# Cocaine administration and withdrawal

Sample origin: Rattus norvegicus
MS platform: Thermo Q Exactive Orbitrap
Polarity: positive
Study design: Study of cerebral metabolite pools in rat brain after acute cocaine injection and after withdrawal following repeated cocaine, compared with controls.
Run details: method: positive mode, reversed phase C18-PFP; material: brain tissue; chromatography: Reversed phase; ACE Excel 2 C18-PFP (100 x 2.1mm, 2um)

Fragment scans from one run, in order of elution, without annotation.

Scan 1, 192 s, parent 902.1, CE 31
Product m/z = 521.0, 568.7, 717.4, 763.5, 798.8, 816.5, 843.5, 852.3, 853.1, 855.3, 867.4, 878.5, 886.7, 887.6
RA = 7, 7, 7, 6, 6, 7, 9, 100, 27, 6, 7, 10, 8, 8

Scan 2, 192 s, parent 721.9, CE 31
Product m/z = 521.0, 556.6, 561.6, 568.7, 570.5, 605.6, 606.4, 617.1, 642.0, 660.4, 663.5, 679.3, 711.1, 711.9
RA = 58, 29, 37, 48, 100, 48, 29, 29, 28, 42, 43, 89, 33, 30

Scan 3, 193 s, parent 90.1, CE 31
Product m/z = 60.2, 60.9, 61.9, 72.0, 73.1
RA = 4, 7, 63, 100, 5

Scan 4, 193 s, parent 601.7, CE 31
Product m/z = 439.4, 495.6, 509.9, 520.9, 533.5, 542.8, 562.0, 564.7, 565.7, 568.7, 570.4, 571.2, 576.8, 586.0
RA = 8, 9, 8, 18, 7, 8, 14, 6, 20, 100, 26, 9, 16, 7

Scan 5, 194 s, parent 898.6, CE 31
Product m/z = 521.0, 763.4, 776.4, 812.1, 817.7, 836.1, 845.3, 846.2, 851.0, 864.0, 877.4, 878.5, 885.2, 887.2
RA = 8, 8, 7, 8, 8, 10, 100, 35, 7, 13, 12, 14, 9, 7

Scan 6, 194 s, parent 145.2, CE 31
Product m/z = 85.1, 86.1, 89.2, 99.1, 103.1, 127.1
RA = 100, 7, 3, 3, 4, 51

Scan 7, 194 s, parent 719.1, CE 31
Product m/z = 520.9, 556.4, 564.1, 570.4, 597.1, 606.1, 607.0, 613.8, 638.4, 655.8, 664.0, 674.9, 706.8, 707.6
RA = 60, 26, 22, 88, 22, 47, 21, 30, 25, 35, 32, 100, 44, 26

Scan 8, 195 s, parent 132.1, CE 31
Product m/z = 86.1
RA = 100

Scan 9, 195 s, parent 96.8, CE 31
Product m/z = 55.1, 67.3, 68.2, 69.1, 79.1
RA = 43, 2, 9, 100, 69

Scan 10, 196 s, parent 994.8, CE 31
Product m/z = 385.1, 822.6, 860.5, 861.3, 866.0, 866.6, 883.9, 890.1, 890.7, 922.4, 927.5, 928.1, 950.7
RA = 3, 4, 4, 6, 9, 100, 4, 9, 3, 3, 14, 25, 10

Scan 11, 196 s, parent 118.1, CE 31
Product m/z = 72.1
RA = 100

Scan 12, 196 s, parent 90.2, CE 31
Product m/z = 57.6, 59.6, 60.6, 61.9, 72.0, 73.1
RA = 3, 3, 4, 79, 100, 6

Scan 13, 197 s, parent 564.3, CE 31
Product m/z = 547.2
RA = 100

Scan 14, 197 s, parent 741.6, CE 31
Product m/z = 515.3, 548.3, 624.1, 632.8, 660.5, 668.6, 669.6, 673.4, 674.1, 677.3, 678.3, 682.5, 687.3, 732.1
RA = 22, 15, 32, 33, 19, 75, 14, 46, 41, 42, 14, 100, 22, 13

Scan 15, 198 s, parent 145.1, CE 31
Product m/z = 85.1, 86.1, 99.1, 103.2, 127.1
RA = 100, 7, 3, 4, 53

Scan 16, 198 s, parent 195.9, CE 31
Product m/z = 137.1, 138.1, 151.1, 154.1, 163.9, 177.0, 178.1, 179.0
RA = 3, 2, 2, 6, 100, 7, 7, 3

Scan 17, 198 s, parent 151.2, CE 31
Product m/z = 107.1, 123.1, 124.1
RA = 2, 100, 24

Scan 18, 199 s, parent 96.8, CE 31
Product m/z = 55.2, 56.1, 68.0, 69.1, 79.0, 97.0
RA = 52, 4, 10, 81, 100, 8

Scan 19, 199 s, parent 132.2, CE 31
Product m/z = 86.1
RA = 100

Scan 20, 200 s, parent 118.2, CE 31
Product m/z = 72.1
RA = 100

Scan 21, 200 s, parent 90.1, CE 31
Product m/z = 60.5, 61.6, 62.2, 72.1, 73.3
RA = 6, 36, 26, 100, 9

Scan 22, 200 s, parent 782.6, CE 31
Product m/z = 569.3, 599.2, 600.5, 616.4, 625.0, 660.5, 674.5, 686.4, 687.4, 709.7, 724.0, 725.0, 747.8, 759.6
RA = 5, 9, 3, 4, 5, 3, 44, 26, 6, 4, 100, 3, 3, 2

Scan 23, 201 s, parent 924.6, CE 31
Product m/z = 569.2, 599.4, 686.4, 767.1, 802.7, 807.7, 816.6, 852.1, 857.1, 857.9, 866.1, 900.4, 901.3, 907.2
RA = 6, 13, 29, 10, 8, 21, 86, 7, 17, 6, 100, 7, 4, 3

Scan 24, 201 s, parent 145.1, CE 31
Product m/z = 85.1, 86.1, 99.1, 103.1, 127.0
RA = 100, 6, 4, 4, 50

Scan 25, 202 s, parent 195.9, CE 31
Product m/z = 137.2, 138.2, 151.1, 154.1, 163.9, 177.0, 178.1, 179.0
RA = 2, 2, 2, 5, 100, 5, 8, 2

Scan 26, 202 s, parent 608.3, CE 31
Product m/z = 397.1, 503.3, 591.2
RA = 3, 2, 100

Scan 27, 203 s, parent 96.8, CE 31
Product m/z = 55.2, 68.0, 69.1, 79.1, 97.0
RA = 34, 7, 100, 91, 14

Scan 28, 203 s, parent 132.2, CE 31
Product m/z = 86.1
RA = 100

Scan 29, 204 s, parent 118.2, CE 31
Product m/z = 72.1
RA = 100

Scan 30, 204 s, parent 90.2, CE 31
Product m/z = 58.1, 60.5, 61.2, 61.9, 72.1, 73.2, 90.3
RA = 2, 8, 4, 72, 100, 7, 4

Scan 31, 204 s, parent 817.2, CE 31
Product m/z = 319.2, 330.2, 387.2, 447.2, 583.3, 584.4, 649.0, 658.1, 696.4, 731.5, 758.6, 759.7, 799.3, 800.2
RA = 64, 15, 44, 25, 62, 14, 25, 21, 19, 17, 100, 31, 33, 48

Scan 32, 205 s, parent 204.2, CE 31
Product m/z = 158.1, 186.0
RA = 68, 100

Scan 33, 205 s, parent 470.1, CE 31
Product m/z = 396.1, 397.2, 423.2, 424.2, 425.2, 426.3, 441.5, 442.4, 450.5, 451.6, 452.3, 453.2, 460.2, 461.3
RA = 100, 30, 24, 10, 6, 7, 6, 6, 10, 24, 18, 6, 8, 9

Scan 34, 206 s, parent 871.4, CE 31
Product m/z = 518.0, 518.9, 645.2, 665.7, 685.0, 708.7, 783.5, 800.8, 820.3, 824.6, 838.6, 846.6, 850.4, 851.3
RA = 100, 15, 41, 28, 31, 21, 25, 20, 40, 62, 22, 62, 19, 28

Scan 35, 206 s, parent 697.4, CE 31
Product m/z = 513.3, 518.1, 594.6, 595.5, 640.4, 644.8, 645.9, 659.5, 660.1, 661.7, 665.7, 666.5, 677.3, 684.9
RA = 6, 10, 7, 5, 6, 11, 6, 7, 100, 6, 24, 6, 5, 5

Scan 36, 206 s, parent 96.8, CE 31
Product m/z = 55.2, 67.3, 69.2, 79.3, 97.0
RA = 19, 3, 100, 16, 5

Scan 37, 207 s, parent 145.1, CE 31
Product m/z = 85.1, 86.2, 99.2, 103.2, 127.1
RA = 100, 7, 3, 4, 50

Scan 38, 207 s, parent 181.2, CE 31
Product m/z = 133.1, 134.1, 135.1, 136.1, 162.1
RA = 46, 100, 42, 6, 3

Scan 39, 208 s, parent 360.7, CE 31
Product m/z = 218.2, 276.4, 299.2, 301.2, 302.3, 303.3, 312.1, 313.2, 314.2, 315.7, 317.3, 341.1, 342.3, 343.4
RA = 19, 25, 24, 48, 15, 48, 48, 100, 43, 14, 19, 35, 46, 22

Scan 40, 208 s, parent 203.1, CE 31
Product m/z = 70.0, 143.1, 144.1, 156.2, 158.1, 159.2, 160.1, 168.2, 172.1, 175.2, 184.0, 185.2, 186.1, 187.1
RA = 3, 6, 8, 23, 8, 100, 16, 4, 2, 3, 13, 29, 14, 3

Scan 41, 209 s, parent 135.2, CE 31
Product m/z = 89.1, 107.0, 117.1, 135.2
RA = 100, 4, 3, 23

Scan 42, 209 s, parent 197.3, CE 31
Product m/z = 124.0, 135.2, 150.3, 152.1, 154.1, 163.1, 164.2, 165.0, 166.1, 168.2, 170.1, 178.1, 179.1, 180.1
RA = 100, 5, 6, 11, 12, 24, 21, 15, 11, 17, 9, 67, 32, 32

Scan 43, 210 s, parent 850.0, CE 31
Product m/z = 631.6, 723.6, 743.1, 752.3, 759.5, 775.7, 784.9, 785.6, 786.7, 809.3, 828.7, 832.2, 834.1, 837.5
RA = 26, 35, 26, 100, 22, 43, 97, 80, 18, 33, 22, 64, 19, 48

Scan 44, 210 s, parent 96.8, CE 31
Product m/z = 54.1, 55.1, 56.2, 67.2, 68.3, 69.2, 70.2, 78.5, 79.2
RA = 21, 94, 13, 7, 14, 100, 8, 11, 65

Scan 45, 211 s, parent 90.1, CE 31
Product m/z = 57.1, 61.1, 62.1, 72.1, 73.1
RA = 4, 20, 52, 100, 4

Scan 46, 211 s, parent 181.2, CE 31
Product m/z = 132.2, 133.2, 134.2, 135.1, 136.1, 149.0, 162.0
RA = 3, 54, 100, 23, 2, 4, 3

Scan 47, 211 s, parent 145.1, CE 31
Product m/z = 85.1, 86.2, 99.2, 103.2, 127.1
RA = 100, 6, 3, 5, 49

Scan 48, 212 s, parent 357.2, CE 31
Product m/z = 340.1, 340.8, 348.6
RA = 100, 3, 68

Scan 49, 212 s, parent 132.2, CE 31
Product m/z = 86.1
RA = 100

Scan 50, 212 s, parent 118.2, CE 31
Product m/z = 72.1
RA = 100

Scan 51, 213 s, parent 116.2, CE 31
Product m/z = 70.1, 84.1
RA = 100, 15

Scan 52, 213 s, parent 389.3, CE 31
Product m/z = 312.2, 313.2, 314.2, 324.2, 325.2, 326.3, 342.3, 343.2, 344.2, 370.4, 371.3, 372.3
RA = 11, 100, 17, 6, 44, 11, 3, 18, 4, 13, 78, 19

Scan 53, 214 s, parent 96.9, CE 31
Product m/z = 55.1, 68.0, 69.1, 79.1, 97.1
RA = 16, 3, 100, 46, 4

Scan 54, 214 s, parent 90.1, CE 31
Product m/z = 59.9, 61.1, 62.0, 72.1, 73.0
RA = 3, 18, 63, 100, 10

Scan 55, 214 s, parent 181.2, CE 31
Product m/z = 132.2, 133.1, 134.1, 135.1, 136.1, 149.1, 160.9, 162.0, 163.1
RA = 3, 57, 100, 28, 2, 9, 3, 3, 3

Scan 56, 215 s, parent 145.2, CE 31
Product m/z = 85.1, 86.1, 99.1, 103.1, 127.1
RA = 100, 6, 3, 5, 51

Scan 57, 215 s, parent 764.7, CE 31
Product m/z = 304.8, 452.5, 596.1, 608.4, 609.3, 644.8, 678.1, 685.1, 701.4, 707.4, 708.6, 709.8, 718.0, 750.4
RA = 27, 26, 13, 100, 27, 21, 21, 55, 19, 20, 65, 14, 46, 26

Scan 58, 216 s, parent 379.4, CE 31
Product m/z = 362.2, 370.6, 371.3
RA = 83, 100, 3

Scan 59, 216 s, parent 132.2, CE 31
Product m/z = 86.1
RA = 100

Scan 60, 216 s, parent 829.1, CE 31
Product m/z = 647.5, 687.6, 707.9, 712.2, 712.8, 748.8, 753.2, 781.4, 782.4, 798.7, 800.4, 803.2, 810.9, 812.6
RA = 5, 4, 27, 6, 11, 4, 41, 65, 3, 8, 6, 100, 12, 36

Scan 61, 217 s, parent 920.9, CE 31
Product m/z = 500.3, 785.7, 823.5, 847.2, 852.5, 853.2, 881.7, 890.9, 891.6, 900.6, 901.5, 902.6, 909.7, 910.7
RA = 11, 31, 45, 7, 4, 100, 6, 19, 10, 5, 8, 6, 24, 10

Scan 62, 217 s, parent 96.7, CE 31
Product m/z = 55.1, 67.3, 68.1, 69.1, 79.1, 80.0
RA = 33, 4, 5, 100, 59, 10

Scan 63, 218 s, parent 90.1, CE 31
Product m/z = 61.3, 62.1, 72.1, 73.2
RA = 19, 45, 100, 2

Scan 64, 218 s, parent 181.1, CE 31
Product m/z = 132.3, 133.2, 134.1, 135.1, 149.0, 161.1, 162.1, 163.0
RA = 4, 63, 100, 21, 10, 3, 3, 3

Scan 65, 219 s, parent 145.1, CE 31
Product m/z = 85.1, 86.1, 99.1, 103.1, 127.0
RA = 100, 7, 4, 5, 52

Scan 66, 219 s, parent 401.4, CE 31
Product m/z = 295.5, 384.3, 392.7
RA = 2, 75, 100

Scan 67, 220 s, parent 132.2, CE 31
Product m/z = 86.3
RA = 100

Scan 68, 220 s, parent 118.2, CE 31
Product m/z = 72.1, 100.2
RA = 100, 2

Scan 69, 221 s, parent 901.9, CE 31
Product m/z = 626.1, 724.1, 752.1, 775.6, 785.2, 786.4, 813.4, 814.7, 843.8, 851.0, 851.9, 860.1, 872.0, 872.7
RA = 36, 21, 90, 57, 100, 33, 28, 46, 50, 26, 22, 32, 45, 55

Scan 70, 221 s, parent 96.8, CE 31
Product m/z = 55.2, 67.1, 68.3, 69.2, 79.1
RA = 73, 8, 7, 96, 100

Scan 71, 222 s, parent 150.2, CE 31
Product m/z = 107.1, 122.1, 123.1, 130.0, 131.1, 132.1, 133.2, 150.1
RA = 9, 11, 14, 11, 60, 100, 28, 17

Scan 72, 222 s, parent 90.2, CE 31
Product m/z = 60.1, 61.0, 61.8, 72.1, 73.1, 90.1
RA = 4, 9, 68, 100, 6, 2

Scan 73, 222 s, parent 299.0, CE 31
Product m/z = 150.1
RA = 100

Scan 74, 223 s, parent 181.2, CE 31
Product m/z = 132.2, 133.2, 134.1, 135.1, 136.2, 149.0, 161.0, 162.0, 163.1
RA = 4, 62, 100, 24, 2, 4, 2, 4, 4

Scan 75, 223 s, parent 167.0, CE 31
Product m/z = 107.1, 120.1, 121.1, 123.1, 125.1, 135.0, 138.2, 139.1, 148.1, 149.1, 150.1, 152.9
RA = 2, 100, 16, 3, 2, 36, 5, 4, 3, 14, 15, 2

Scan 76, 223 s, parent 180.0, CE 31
Product m/z = 119.1, 121.1, 132.1, 133.1, 134.1, 135.1, 151.2, 152.2, 161.1, 162.2, 163.1
RA = 4, 5, 13, 47, 27, 4, 2, 3, 30, 12, 100

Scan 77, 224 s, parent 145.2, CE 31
Product m/z = 85.1, 86.2, 99.1, 103.1, 127.0
RA = 100, 7, 4, 5, 51

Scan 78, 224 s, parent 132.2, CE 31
Product m/z = 86.1
RA = 100

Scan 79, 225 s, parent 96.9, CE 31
Product m/z = 55.1, 66.9, 68.2, 69.2, 79.1
RA = 41, 4, 4, 100, 40

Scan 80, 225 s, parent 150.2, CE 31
Product m/z = 103.2, 104.1, 105.2, 107.1, 114.2, 121.0, 122.2, 123.2, 130.2, 131.1, 132.1, 133.1, 150.1
RA = 5, 19, 2, 10, 3, 27, 30, 79, 16, 70, 100, 86, 16

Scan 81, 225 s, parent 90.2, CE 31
Product m/z = 60.1, 61.5, 62.2, 72.1, 73.1, 90.2
RA = 3, 37, 28, 100, 5, 3

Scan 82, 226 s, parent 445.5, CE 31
Product m/z = 207.7, 229.7, 251.7, 265.1, 273.5, 295.4, 317.7, 339.4, 392.8, 414.6, 427.7, 428.3, 436.7
RA = 2, 3, 8, 2, 6, 7, 2, 2, 3, 3, 4, 100, 60

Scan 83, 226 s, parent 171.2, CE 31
Product m/z = 72.1, 89.1, 153.1
RA = 11, 100, 4

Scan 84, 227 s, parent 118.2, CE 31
Product m/z = 72.1, 100.1
RA = 100, 3

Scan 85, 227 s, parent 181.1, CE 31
Product m/z = 132.3, 133.2, 134.2, 135.1, 149.0, 160.9, 162.0, 163.0
RA = 5, 63, 100, 21, 12, 2, 3, 4

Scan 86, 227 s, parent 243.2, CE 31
Product m/z = 172.1, 173.1, 198.1, 199.1, 200.1, 201.1, 216.1, 225.2, 226.0, 227.1, 243.1
RA = 100, 11, 74, 12, 70, 8, 16, 3, 29, 5, 18

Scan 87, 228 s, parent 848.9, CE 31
Product m/z = 562.2, 579.2, 633.2, 642.2, 689.2, 690.2, 691.3, 698.7, 707.2, 708.2, 748.4, 767.5, 783.8, 837.3
RA = 33, 32, 64, 76, 33, 48, 19, 100, 72, 21, 24, 63, 24, 43

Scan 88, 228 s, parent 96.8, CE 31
Product m/z = 55.1, 68.2, 69.1, 79.0, 80.1
RA = 18, 4, 100, 71, 7

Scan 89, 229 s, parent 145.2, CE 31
Product m/z = 85.1, 86.2, 99.1, 103.1, 127.0
RA = 100, 7, 5, 5, 57

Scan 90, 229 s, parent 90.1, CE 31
Product m/z = 57.2, 61.5, 62.2, 72.0, 73.0
RA = 3, 42, 27, 100, 3

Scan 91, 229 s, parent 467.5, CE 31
Product m/z = 177.1, 207.5, 221.1, 229.7, 251.5, 273.6, 295.4, 317.4, 405.4, 414.8, 436.9, 450.3, 458.7, 459.3
RA = 2, 3, 3, 7, 8, 10, 5, 5, 2, 6, 5, 100, 48, 4
